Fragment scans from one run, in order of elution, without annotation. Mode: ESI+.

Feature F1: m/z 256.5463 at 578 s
111.142 46
123.049 104
125.020 75
144.084 424
145.053 791
149.113 412
153.082 150
157.051 144
158.935 381
161.084 557
171.147 399
173.110 501
181.053 102
185.144 71
187.147 229
199.115 118
213.041 626
214.897 130
219.250 616
220.145 96
222.146 308
227.022 247
227.281 145
232.116 123
237.172 999
238.217 620
239.157 398
253.959 176

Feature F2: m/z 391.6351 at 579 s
125.068 187
132.094 204
149.007 222
163.084 113
207.114 228
247.180 121
266.142 99
268.119 227
269.212 107
275.204 137
279.114 178
289.110 101
317.109 347
321.354 91
323.084 103
331.108 112
340.249 111
354.218 117
358.280 299
363.018 123
364.412 100
368.065 93
369.241 175
371.162 150
372.259 675
373.227 999
374.247 265
375.306 254

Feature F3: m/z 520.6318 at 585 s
184.021 999
185.063 67
502.321 847
503.316 200
504.389 24

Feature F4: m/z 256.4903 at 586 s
122.976 137
136.116 145
139.084 68
143.016 75
145.146 67
154.928 164
155.862 166
157.052 51
163.115 102
166.084 168
167.053 89
171.111 317
173.084 125
177.021 50
183.110 186
185.084 80
199.109 118
203.085 74
213.100 371
215.865 127
219.134 964
227.156 88
233.888 69
237.180 999
238.043 142
239.154 165
250.272 106
253.006 83

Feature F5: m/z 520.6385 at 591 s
184.034 999
184.990 54
185.945 11
239.059 11
332.124 14
349.166 11
365.272 10
423.081 16
432.249 15
433.178 16
461.383 11
473.252 17
501.296 25
502.317 862
502.927 13
503.294 278
504.288 52

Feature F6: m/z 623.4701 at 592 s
317.971 89
327.972 80
332.111 98
333.112 99
347.078 162
369.204 323
423.184 999
424.137 140
425.131 143
427.022 158
441.053 85
477.261 366
481.178 82
492.962 110
495.146 308
496.243 79
551.117 536
563.298 79
569.155 583
570.120 111
570.301 114
576.241 85
581.679 104
589.217 81
604.232 175
605.149 272
606.117 106
607.203 240

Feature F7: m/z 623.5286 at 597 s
258.036 112
295.035 215
313.028 190
332.072 308
333.139 166
334.114 194
335.174 391
349.117 866
419.182 362
423.241 360
441.131 166
469.174 509
477.223 326
495.186 244
496.192 168
511.269 135
551.141 270
552.274 168
569.167 427
570.201 246
588.413 189
589.236 121
592.347 266
604.113 369
604.378 210
605.226 468
606.378 999
607.218 350

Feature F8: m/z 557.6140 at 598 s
277.970 123
325.180 86
329.116 107
345.118 133
383.396 93
409.231 127
413.173 97
415.210 178
425.296 99
445.287 131
471.224 132
493.394 90
495.158 119
503.361 155
512.114 172
513.230 91
521.491 379
522.309 141
525.522 102
529.298 90
534.649 86
536.772 129
538.386 177
539.298 999
540.311 329
541.214 278
547.644 86
549.086 92

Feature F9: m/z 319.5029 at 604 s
161.042 39
161.901 149
165.052 10
176.991 17
179.072 46
183.178 19
185.116 15
203.928 14
205.116 44
206.958 20
219.146 39
220.053 31
254.179 45
260.179 27
262.084 38
265.241 13
272.183 51
280.115 23
283.179 59
290.131 382
290.960 10
300.219 91
301.151 999
302.131 94
303.161 31

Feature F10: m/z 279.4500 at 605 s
109.137 258
119.096 113
121.130 178
123.153 160
137.152 301
145.119 99
147.066 129
149.075 168
151.143 222
159.055 192
161.202 179
163.124 190
165.082 134
173.081 301
177.105 191
179.115 133
180.007 141
187.104 255
191.132 172
195.147 176
201.083 99
205.117 100
209.154 275
219.210 134
223.104 280
243.160 999
244.165 135
261.176 682

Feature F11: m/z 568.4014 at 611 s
184.075 11
196.056 44
212.992 32
213.984 52
223.981 17
225.073 53
225.969 11
237.969 11
240.053 11
241.060 36
242.016 558
243.062 75
256.030 154
256.944 11
272.904 13
274.068 999
275.076 176
276.081 33
316.050 21
373.228 12
411.266 11
509.510 14
532.209 11
536.292 23
545.555 14
549.276 58
550.130 24
552.241 24

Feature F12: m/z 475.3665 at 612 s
159.038 77
229.237 122
273.090 122
281.147 90
299.100 103
317.066 81
333.182 118
334.936 79
341.139 124
343.181 67
349.266 67
351.116 99
355.127 70
361.173 66
381.253 101
387.172 101
403.278 109
404.173 103
415.263 550
416.264 176
421.232 325
422.242 73
439.234 645
440.248 158
456.220 212
457.246 999
458.246 276
459.303 112

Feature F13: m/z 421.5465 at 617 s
146.937 350
147.922 14
202.983 129
221.016 145
246.955 19
321.116 999
322.089 156
323.099 28
405.178 11

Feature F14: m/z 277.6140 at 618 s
105.087 45
107.105 85
121.081 100
133.122 65
135.093 338
145.072 46
147.084 56
149.102 199
157.088 72
159.130 76
161.080 183
163.133 93
164.181 46
171.020 48
173.120 93
175.096 103
179.110 999
181.124 46
185.079 58
189.138 46
193.092 60
195.125 56
221.092 135
231.221 148
235.173 168
241.117 169
259.192 347
260.170 63

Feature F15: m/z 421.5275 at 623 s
146.956 386
199.124 34
202.952 123
221.016 149
251.064 18
259.052 22
269.044 28
270.202 24
277.107 26
279.120 38
281.059 17
291.131 21
294.233 31
297.050 22
307.147 17
309.194 20
321.105 999
322.107 170
359.153 20
361.373 19
363.061 19
364.180 19
380.109 19
386.336 20
402.245 52
403.277 68
404.350 27
405.293 34

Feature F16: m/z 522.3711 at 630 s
184.054 999
185.052 41
185.954 12
260.209 14
315.068 35
365.115 10
382.085 10
418.393 10
425.397 11
433.258 20
434.213 23
463.148 35
503.209 41
504.340 944
505.337 256
506.271 33
506.453 25

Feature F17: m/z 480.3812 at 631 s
144.036 16
198.010 19
267.123 17
321.186 13
323.102 13
329.205 21
330.233 20
339.286 999
340.241 211
341.261 46
368.981 14
382.055 14
385.662 14
402.260 14
403.236 14
414.334 15
419.237 15
422.883 84
429.054 13
435.154 42
446.111 23
450.216 14
461.192 104
462.251 133
463.216 68
464.238 48
465.464 32
478.135 13

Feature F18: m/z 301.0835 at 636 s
109.052 67
137.078 30
153.928 28
157.022 77
165.207 81
166.147 27
170.920 91
179.979 154
181.085 19
188.958 15
205.022 137
211.209 76
221.147 43
222.145 19
238.990 60
239.183 33
240.220 128
241.023 149
245.016 999
246.208 45
247.136 74
253.959 29
265.117 184
268.807 29
281.094 440
282.029 41
282.187 35
283.146 34

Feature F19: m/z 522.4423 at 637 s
184.040 293
185.070 23
383.053 11
504.310 999
505.324 339
506.401 53

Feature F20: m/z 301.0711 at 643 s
135.049 54
138.930 69
147.174 71
155.144 55
158.100 83
170.943 52
173.005 91
180.000 164
181.097 224
183.031 51
211.008 56
225.081 53
239.077 74
241.109 109
245.024 388
254.304 83
256.266 51
263.158 75
264.193 79
265.163 80
270.229 237
271.159 215
272.075 81
280.753 660
281.087 914
282.274 999
283.157 212
284.238 67

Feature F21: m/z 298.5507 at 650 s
123.083 58
125.147 118
156.959 175
166.053 102
174.083 52
179.804 122
180.011 282
181.171 643
183.022 72
196.990 90
211.018 34
234.147 116
240.959 265
242.116 131
245.240 168
260.307 368
261.178 81
262.177 55
268.253 403
270.303 489
278.119 443
278.897 493
279.253 205
279.750 602
280.048 999
280.229 277
281.142 270
282.112 38

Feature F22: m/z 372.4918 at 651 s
116.102 341
129.076 139
187.043 200
197.147 105
203.036 134
232.988 89
236.221 153
243.115 90
245.165 133
254.150 111
259.166 76
265.027 99
265.307 175
282.137 89
283.244 999
284.341 188
300.266 625
309.304 153
310.159 88
315.076 119
330.867 216
340.166 123
349.341 118
349.808 141
353.251 453
354.315 375
355.149 185
369.335 93

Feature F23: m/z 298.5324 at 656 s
153.022 323
180.008 878
183.134 350
184.096 147
243.232 159
261.208 34
262.241 505
270.298 60
279.267 879
280.090 999

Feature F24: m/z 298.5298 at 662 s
144.990 17
148.115 29
150.084 21
152.990 62
154.022 18
180.048 566
181.058 57
183.022 34
188.209 12
224.959 16
226.178 22
234.085 16
237.174 46
241.209 44
251.144 12
253.146 15
262.159 72
268.334 12
270.303 22
278.788 58
279.182 283
280.110 999
280.701 39
281.067 119

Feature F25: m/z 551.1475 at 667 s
236.062 999
237.073 49
238.065 419
239.145 71
243.164 37
271.211 25
273.022 26
287.139 110
294.096 529
295.033 90
335.119 37
372.272 24
379.147 26
393.136 59
399.184 30
421.336 31
425.188 233
437.490 25
465.100 87
465.274 42
467.140 38
479.192 37
497.245 44
504.210 27
507.054 32
531.273 41
532.244 30
535.225 49

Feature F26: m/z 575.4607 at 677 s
227.087 24
239.042 35
313.188 27
319.259 31
336.086 24
349.110 44
405.054 57
405.285 30
411.328 28
412.118 32
432.292 35
451.321 24
455.316 999
456.326 174
471.310 42
472.279 25
477.097 25
495.286 250
496.314 49
513.280 33
530.836 38
531.387 26
555.673 27
556.348 87
557.347 124
558.251 65
559.062 31
559.361 31

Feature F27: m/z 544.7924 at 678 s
173.065 59
175.186 65
199.061 49
215.108 40
229.129 37
241.142 49
251.206 46
267.177 43
269.157 70
270.247 39
281.205 50
329.148 35
365.263 87
375.309 54
377.308 999
378.284 216
393.265 264
394.293 39
411.269 327
412.323 65
445.087 40
472.289 78
509.169 37
510.147 51
526.183 39
526.419 36
527.405 58
529.267 35

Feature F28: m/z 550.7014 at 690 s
236.036 999
237.042 194
238.020 53
272.084 114
294.126 204
317.217 43
389.400 35
393.153 83
403.132 47
405.217 41
423.153 39
425.280 36
448.311 47
465.195 38
503.305 59
503.914 40
504.355 131
505.234 37
515.255 38
517.143 40
531.228 40
532.323 124
533.142 35
533.386 38
534.173 63
538.151 38
540.648 55
540.871 58

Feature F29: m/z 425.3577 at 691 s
147.074 10
157.033 12
171.133 18
206.965 16
227.091 10
228.031 13
237.147 18
250.929 10
281.116 81
282.084 35
283.083 39
289.142 13
295.198 12
309.182 29
311.128 15
327.112 10
337.144 15
365.158 999
366.182 184
367.165 19
369.056 25
383.224 13
389.148 51
390.026 12
405.158 11
406.219 15
407.274 180
408.285 33

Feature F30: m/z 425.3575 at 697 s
173.075 37
187.077 36
225.113 49
227.071 81
239.105 36
263.109 67
265.085 59
281.169 175
283.207 61
301.170 41
319.263 42
323.224 41
327.184 56
337.180 49
354.300 88
355.192 51
363.244 41
365.166 999
366.195 141
379.289 46
387.336 33
388.241 51
389.261 152
397.244 36
405.247 152
406.225 118
407.269 577
408.232 218

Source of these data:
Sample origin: Fungi
MS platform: amaZon X
Preparation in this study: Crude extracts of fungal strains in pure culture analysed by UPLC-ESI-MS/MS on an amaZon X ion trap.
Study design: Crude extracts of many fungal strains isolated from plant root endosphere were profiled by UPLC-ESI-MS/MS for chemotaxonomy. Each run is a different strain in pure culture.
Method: UPLC-ESI-MS/MS, amaZon X
Setting: root endosphere isolate
Material: crude extract of pure fungal culture
Project: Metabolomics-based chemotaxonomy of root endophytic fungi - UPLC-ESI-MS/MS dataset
